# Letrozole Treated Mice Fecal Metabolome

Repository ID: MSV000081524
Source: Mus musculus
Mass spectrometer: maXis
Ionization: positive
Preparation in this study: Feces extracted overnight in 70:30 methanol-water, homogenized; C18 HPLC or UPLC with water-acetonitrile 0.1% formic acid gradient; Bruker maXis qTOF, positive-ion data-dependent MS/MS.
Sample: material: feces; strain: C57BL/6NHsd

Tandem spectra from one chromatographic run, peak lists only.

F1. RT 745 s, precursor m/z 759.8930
strong (>30%): 505.334 447.291 233.172 175.129 157.117 117.087
medium (5-30%): 737.504 679.456 507.311 496.322 467.297 445.234 389.257 331.239 291.218 273.204 244.162 197.116 186.126 137.104 115.073 99.075

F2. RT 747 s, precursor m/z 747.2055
strong (>30%): 233.173 175.130 157.119 117.087 115.070 108.082
medium (5-30%): 695.457 679.450 505.331 491.322 463.285 446.785 389.254 273.182 234.176 226.951 215.148 197.109 176.130 165.099 133.082 99.076

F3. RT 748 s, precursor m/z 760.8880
strong (>30%): 737.500 679.458 621.411 445.229 233.172 215.140 175.128 157.120 117.087 99.076
medium (5-30%): 564.378 563.373 554.374 477.297 467.807 447.292 302.204 291.212 273.188 234.175 186.121 176.130

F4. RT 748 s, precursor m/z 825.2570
strong (>30%): 233.171 175.128 157.119 117.087
medium (5-30%): 823.240 796.537 649.433 579.382 505.334 420.892 407.288 398.269 397.272 352.898 337.716 302.712 277.189 273.185 191.121 173.113 115.068 89.054

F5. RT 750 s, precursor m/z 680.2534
strong (>30%): 365.135 337.103
medium (5-30%): 366.136 338.106 175.130 117.087
weak (<5%): 621.415 447.295

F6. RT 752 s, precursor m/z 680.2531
strong (>30%): 365.134 337.102
medium (5-30%): 366.137 338.104 117.087
weak (<5%): 563.371 447.290

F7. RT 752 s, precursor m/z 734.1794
strong (>30%): 679.453 621.411 540.853 505.341 477.296 453.292 447.298 424.273 389.249 361.207 291.213 273.181 233.173 226.946 175.130 157.119 117.086 115.072
medium (5-30%): 656.966 535.354 328.209 248.160

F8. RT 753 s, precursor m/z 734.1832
strong (>30%): 679.460 651.428 593.382 563.374 505.336 482.310 453.287 447.289 419.257 389.249 362.928 337.105 259.169 233.174 226.949 186.121 175.130 157.119 117.087 115.071 99.076 87.040

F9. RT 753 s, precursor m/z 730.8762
strong (>30%): 505.335 291.213 233.173 175.130 117.088
medium (5-30%): 709.471 687.133 686.795 679.463 621.417 593.387 540.356 491.325 419.262 389.253 375.243 361.220 215.144 176.136 166.124 157.117 115.070

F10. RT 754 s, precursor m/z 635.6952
strong (>30%): 226.949 117.086
medium (5-30%): 633.902 628.410 507.315 485.314 467.816 430.909 424.768 365.132 362.922 337.107 303.201 294.947 291.224 252.980 233.171 216.919 189.025 175.123 166.126 157.119

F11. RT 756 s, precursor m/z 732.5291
strong (>30%): 593.386 233.170 226.946 175.130 157.119 117.086
medium (5-30%): 646.464 621.419 569.897 563.375 535.341 525.351 447.308 409.272 366.227 362.923 291.211 286.855 215.149 177.109 147.096 115.070

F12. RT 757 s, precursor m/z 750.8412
strong (>30%): 750.842 695.450 563.378 505.336 291.214 233.172 175.130 157.120 117.088 115.073
medium (5-30%): 737.503 680.458 679.465 579.373 522.337 482.303 447.287 446.288 405.248 380.242 347.201 215.143

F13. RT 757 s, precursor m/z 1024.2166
strong (>30%): 365.132
medium (5-30%): 1024.221 1019.688 664.448 663.459 558.439 557.427 513.388 366.135 337.105 226.950
weak (<5%): 1019.213 641.781 367.165 365.268 163.061 161.116

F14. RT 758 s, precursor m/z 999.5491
strong (>30%): 337.102
medium (5-30%): 685.426 557.424 513.391 338.107

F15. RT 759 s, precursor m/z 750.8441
strong (>30%): 750.836 175.128 157.119 117.088
medium (5-30%): 748.857 737.507 695.455 679.457 638.419 621.419 563.370 562.376 505.329 475.299 447.290 417.257 389.249 302.207 233.171 191.123 115.070 99.075

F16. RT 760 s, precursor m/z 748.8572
strong (>30%): 291.215 233.172 215.161 186.121 175.129 157.118 117.088 115.072 99.075
medium (5-30%): 679.454 637.413 621.419 563.372 562.365 504.326 463.287 447.291 388.243 226.949 191.126 176.133 151.091

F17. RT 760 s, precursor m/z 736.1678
strong (>30%): 736.167 679.468 505.331 482.318 453.294 447.292 430.911 419.261 291.213 233.172 226.947 186.121 175.131 157.117 117.088
medium (5-30%): 621.404 563.383 362.923 302.205 244.163 215.146 115.071

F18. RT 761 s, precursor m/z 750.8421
strong (>30%): 750.842 737.497 621.431 447.292 291.214 233.173 194.117 186.122 175.131 117.087
medium (5-30%): 475.309 467.318 446.285 438.284 417.767 417.266 347.201 302.205 273.183 244.161 157.121 115.072

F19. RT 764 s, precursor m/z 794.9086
strong (>30%): 233.176 175.130 157.116 117.087
medium (5-30%): 723.485 679.455 621.426 607.431 579.378 549.349 489.319 463.283 447.285 435.800 432.263 430.910 291.214 273.195 251.183 186.119 159.135 115.069

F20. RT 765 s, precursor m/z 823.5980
strong (>30%): 291.214 233.168 175.131 157.119 117.086 99.075
medium (5-30%): 679.458 496.820 489.324 467.301 447.289 372.230 349.255 267.171 253.816 235.157 206.135 186.122 166.122 159.132 115.071 101.090

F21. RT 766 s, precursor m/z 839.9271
strong (>30%): 430.906 233.172 226.946 175.128 157.122 117.087 115.069
medium (5-30%): 795.549 679.461 563.388 525.349 440.269 419.261 365.136 362.930 291.211 264.194 252.170 159.135 118.090 101.091 99.074

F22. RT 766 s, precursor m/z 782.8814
strong (>30%): 389.254 175.128 117.087
medium (5-30%): 767.521 737.495 680.456 679.438 583.393 554.367 526.332 525.340 505.325 496.338 447.286 380.249 302.203 291.213 277.221 273.184 233.176 158.122 115.070

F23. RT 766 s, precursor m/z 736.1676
strong (>30%): 736.169 233.174 226.947 175.129 117.087
medium (5-30%): 709.463 679.456 651.432 569.373 535.341 511.331 505.325 482.312 453.297 447.291 419.254 362.922 361.215 273.186 201.126 157.117 115.071

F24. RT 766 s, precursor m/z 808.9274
strong (>30%): 233.174 175.129 157.119 117.087
medium (5-30%): 797.533 795.540 781.018 711.452 679.454 653.424 543.389 538.857 447.291 362.924 291.207 244.160 234.180 226.951 206.140 133.082 115.071 99.078

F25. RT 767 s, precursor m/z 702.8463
strong (>30%): 563.370 505.335 447.295 365.134 362.924 233.171 226.949 175.128 157.119 117.088
medium (5-30%): 679.457 621.418 583.387 483.348 467.309 438.283 430.906 337.106 293.202 291.214 244.162 99.077

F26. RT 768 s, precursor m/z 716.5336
strong (>30%): 679.450 433.271 291.211 233.173 175.128 157.119 117.086 115.071
medium (5-30%): 665.454 621.415 607.395 564.381 563.383 491.319 407.304 389.246 273.184 244.165 237.166 224.163 215.146 99.075

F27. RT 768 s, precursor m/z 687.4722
strong (>30%): 687.466 685.435 679.462 621.429 505.330 496.317 447.290 438.789 438.282 400.257 389.245 337.105 267.173 233.172 186.119 175.132 157.119 117.085 115.073
medium (5-30%): 563.377 380.242 234.173

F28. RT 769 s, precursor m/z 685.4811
strong (>30%): 679.460 621.413 563.370 524.334 505.336 467.306 447.287 389.252 366.138 273.184 244.160 233.173 215.140 197.113 186.117 175.127 117.086
medium (5-30%): 554.376 291.214 243.155 215.159 157.119

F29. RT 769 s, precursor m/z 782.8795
strong (>30%): 737.505 233.174 175.129 157.120 117.087
medium (5-30%): 680.460 621.413 525.364 505.338 467.307 447.303 389.252 360.247 292.213 291.210 244.163 235.158 234.176 215.153 186.119 99.074 87.039

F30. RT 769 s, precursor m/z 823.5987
strong (>30%): 795.550 291.213 233.171 175.130 157.118 117.087
medium (5-30%): 796.558 737.504 679.456 592.387 505.336 389.247 267.845 244.165 226.945 215.159 206.137 191.132 186.119 115.070 108.081 101.096

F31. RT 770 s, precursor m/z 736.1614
strong (>30%): 736.160 482.313 447.288 233.171 226.944 175.128 157.117
medium (5-30%): 679.452 652.424 651.419 598.390 563.371 481.293 438.280 419.257 373.235 362.916 317.214 302.205 291.210 255.147 117.088

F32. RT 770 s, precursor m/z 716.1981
strong (>30%): 679.455 447.293 349.254 244.161 233.171 175.127 157.117 117.086 115.073
medium (5-30%): 607.398 563.359 549.364 505.333 496.319 433.271 411.292 371.241 337.102 291.212 235.163 234.179 166.126

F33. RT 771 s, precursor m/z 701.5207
strong (>30%): 680.459 679.452 563.377 505.330 447.287 430.908 389.249 380.240 233.174 226.946 186.119 177.113 175.127 157.119 117.086
medium (5-30%): 621.422 496.328 456.313 362.921 349.254 215.146 99.075

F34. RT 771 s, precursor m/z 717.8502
strong (>30%): 607.403 563.373 505.333 491.318 447.294 291.213 233.169 186.120 175.129 157.117 117.086 115.072
medium (5-30%): 679.466 665.436 621.426 547.364 460.298 433.273 425.314 389.261 375.233 176.135

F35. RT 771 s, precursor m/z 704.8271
strong (>30%): 365.132
medium (5-30%): 679.451 622.422 621.417 564.381 563.378 505.332 447.292 430.910 366.136 362.924 302.207 291.211 273.178 244.161 233.174 226.945 186.119 175.126 157.118 117.087
weak (<5%): 467.311

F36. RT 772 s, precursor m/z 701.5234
strong (>30%): 679.456 621.412 563.374 505.328 467.309 447.291 389.249 244.159 233.171 226.949 215.142 186.122 175.129 157.117 117.085 115.071
medium (5-30%): 448.298 430.904 409.764 409.267 380.239 362.930

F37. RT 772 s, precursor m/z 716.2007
strong (>30%): 665.440 549.359 505.331 233.171 175.127 157.118 117.087
medium (5-30%): 621.408 607.389 563.371 491.310 447.291 437.276 433.275 402.758 389.239 375.231 302.209 291.209 215.157 186.120 87.035

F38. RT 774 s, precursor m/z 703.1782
strong (>30%): 679.462 365.135 233.173 175.129 117.087
medium (5-30%): 621.427 563.371 505.333 467.311 447.288 438.285 430.912 389.251 380.242 362.924 291.214 273.186 226.950 215.144 186.122 157.119 115.071

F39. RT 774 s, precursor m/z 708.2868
strong (>30%): 365.135
medium (5-30%): 706.481 706.146 496.329 366.137
weak (<5%): 621.416 525.844 525.344 467.307 337.104

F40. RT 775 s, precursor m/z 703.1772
strong (>30%): 365.134 233.172 175.130 117.086
medium (5-30%): 679.457 621.412 563.371 505.338 447.290 438.787 438.284 430.909 409.265 389.252 380.243 291.215 273.183 244.161 226.948 215.159 157.118 115.072

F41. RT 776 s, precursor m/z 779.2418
strong (>30%): 679.455 505.339 447.296 349.258 291.215 233.173 195.147 175.130 157.119 117.088 115.070
medium (5-30%): 621.419 561.362 507.318 427.786 389.246 273.184 215.154 197.121 186.120 166.123 99.077

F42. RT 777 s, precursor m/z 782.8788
strong (>30%): 737.512 679.454 505.331 438.285 291.213 273.186 233.171 186.120 175.128 159.134 157.120 117.088 115.070 99.078
medium (5-30%): 739.469 554.370 525.351 496.330 447.293 389.246 215.159 87.039

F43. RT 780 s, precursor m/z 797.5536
strong (>30%): 291.214 233.171 175.129 157.121 117.087
medium (5-30%): 795.557 781.521 737.493 621.430 505.331 491.317 467.315 447.294 389.244 273.189 235.158 234.178 215.144 158.120 115.073 99.077 87.038

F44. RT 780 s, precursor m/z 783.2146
strong (>30%): 737.504 447.289 233.171 186.121 175.130 157.119 117.086
medium (5-30%): 781.231 679.459 621.420 505.330 389.249 291.214 273.188 244.165 234.173 215.161 206.136 195.144 159.133 101.093 99.076

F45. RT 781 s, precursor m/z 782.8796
strong (>30%): 737.499 679.456 505.334 467.307 389.251 291.211 233.173 186.121 175.131 157.121 117.087 115.072 99.076
medium (5-30%): 621.417 563.367 449.268 438.787 438.282 409.271 331.234 273.182 197.108

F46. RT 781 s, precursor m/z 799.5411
strong (>30%): 799.543 797.883 797.550 609.377 447.289 273.181 233.174 175.129 157.119 117.085 115.072
medium (5-30%): 737.494 680.452 554.368 549.361 505.333 371.235 291.210 226.945 176.131 151.085 101.091

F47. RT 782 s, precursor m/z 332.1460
strong (>30%): 149.056 105.030
medium (5-30%): 150.060

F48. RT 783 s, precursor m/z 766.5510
strong (>30%): 679.459 621.411 430.913 233.172 226.949 206.135 175.130 157.117 117.087
medium (5-30%): 737.502 535.346 521.332 438.280 389.255 291.216 230.150 194.118 191.129 159.132 147.098 99.079 87.036

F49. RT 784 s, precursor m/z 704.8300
strong (>30%): 365.135
medium (5-30%): 679.457 621.417 563.376 505.335 496.333 467.307 447.289 438.285 409.264 389.250 380.247 366.139 291.216 273.184 244.166 233.172 215.142 186.122 175.128 157.120 117.087

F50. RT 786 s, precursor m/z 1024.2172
strong (>30%): 1024.212
medium (5-30%): 1022.243 898.567 854.734 784.219 651.871 650.219 587.918 583.875 557.428 551.882 542.874 532.350 514.389 513.393 466.825 430.913 308.697 293.135 249.110 226.952 133.088

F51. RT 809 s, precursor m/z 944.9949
strong (>30%): 926.626 918.899 902.717 875.053 874.795 834.756 824.267 819.659 800.239 658.677 650.826 618.816 616.665 604.813 481.794 380.946 372.894 350.891 337.098 334.776 151.077 126.024

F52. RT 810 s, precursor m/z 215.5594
strong (>30%): 197.015 179.002 160.988 105.030
medium (5-30%): 210.890 208.960 207.973 201.036 198.017 190.947 180.996 174.092 173.937 169.946 163.022 153.027 149.989 132.927 127.033 120.977 102.969 95.013

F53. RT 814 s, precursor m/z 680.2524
strong (>30%): 365.133 337.102
medium (5-30%): 366.135 338.104

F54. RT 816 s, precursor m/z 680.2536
strong (>30%): 365.134 337.101
medium (5-30%): 366.137 338.109

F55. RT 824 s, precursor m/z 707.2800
strong (>30%): 365.134
medium (5-30%): 692.737 668.018 648.319 648.151 640.595 637.835 613.976 606.635 595.123 551.935 548.005 528.965 466.011 427.057 418.080 415.035 405.020 378.878 373.069 366.145 253.118

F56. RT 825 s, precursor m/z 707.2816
strong (>30%): 365.135
medium (5-30%): 647.564 573.205 569.580 557.066 547.127 383.090 366.137 337.113 318.806 149.052 115.973
weak (<5%): 665.193 599.156 587.339 552.682 504.720 480.661 312.904 243.098

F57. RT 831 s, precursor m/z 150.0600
strong (>30%): 105.029
medium (5-30%): 150.060 142.960 135.101 126.917 95.039 94.071 77.034
